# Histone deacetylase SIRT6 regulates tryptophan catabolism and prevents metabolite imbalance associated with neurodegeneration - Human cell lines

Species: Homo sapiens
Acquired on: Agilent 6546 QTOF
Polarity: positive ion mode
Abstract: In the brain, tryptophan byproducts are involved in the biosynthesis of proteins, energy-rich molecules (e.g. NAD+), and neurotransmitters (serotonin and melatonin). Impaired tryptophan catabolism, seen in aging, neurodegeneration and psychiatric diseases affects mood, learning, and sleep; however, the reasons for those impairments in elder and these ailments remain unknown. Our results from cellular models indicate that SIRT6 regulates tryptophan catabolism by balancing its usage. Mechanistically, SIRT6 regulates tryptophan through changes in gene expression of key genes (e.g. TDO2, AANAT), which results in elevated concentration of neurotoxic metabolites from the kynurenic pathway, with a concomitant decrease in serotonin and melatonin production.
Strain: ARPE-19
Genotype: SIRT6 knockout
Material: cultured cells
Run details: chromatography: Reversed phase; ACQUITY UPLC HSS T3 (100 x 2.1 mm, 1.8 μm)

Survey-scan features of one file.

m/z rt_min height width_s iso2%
229.099 1.18 5.4e5 6 -
200.766 1.18 4.7e5 6 -
102.115 1.18 2.6e5 13 -
343.144 1.20 2.8e5 9 -
300.645 1.20 1.9e5 14 -
190.979 1.24 1.5e5 6 55
73.532 1.26 1.2e7 8 -
151.036 1.26 1.1e7 9 14
110.009 1.26 5.6e6 9 14
74.032 1.26 2.4e6 9 -
74.530 1.26 2.2e6 9 -
53.018 1.26 1.7e6 9 -
94.045 1.26 1.0e6 9 -
223.989 1.26 1.0e6 9 -
158.165 1.26 3.7e5 10 -
224.990 1.26 3.0e5 9 -
53.519 1.26 2.9e5 9 -
54.017 1.26 2.5e5 9 -
94.546 1.26 2.2e5 9 -
95.044 1.26 2.0e5 9 -
130.522 1.26 1.7e5 9 -
75.032 1.26 1.6e5 9 -
81.520 1.28 1.4e6 9 -
125.986 1.28 9.8e5 9 -
167.012 1.28 8.9e5 9 1
61.007 1.28 3.9e5 9 -
131.118 1.28 2.9e5 9 -
68.982 1.28 2.4e5 9 -
84.959 1.28 1.5e5 9 -
114.060 1.30 2.1e6 5 -
265.015 1.30 9.4e5 9 29
227.113 1.30 8.0e5 6 -
225.986 1.30 2.8e5 9 9
114.562 1.30 2.5e5 5 -
239.966 1.30 2.2e5 9 18
147.113 1.33 6.5e5 5 -
175.119 1.33 2.8e5 6 -
156.076 1.33 2.6e5 5 -
146.165 1.35 8.8e6 13 -
203.223 1.35 1.6e6 6 -
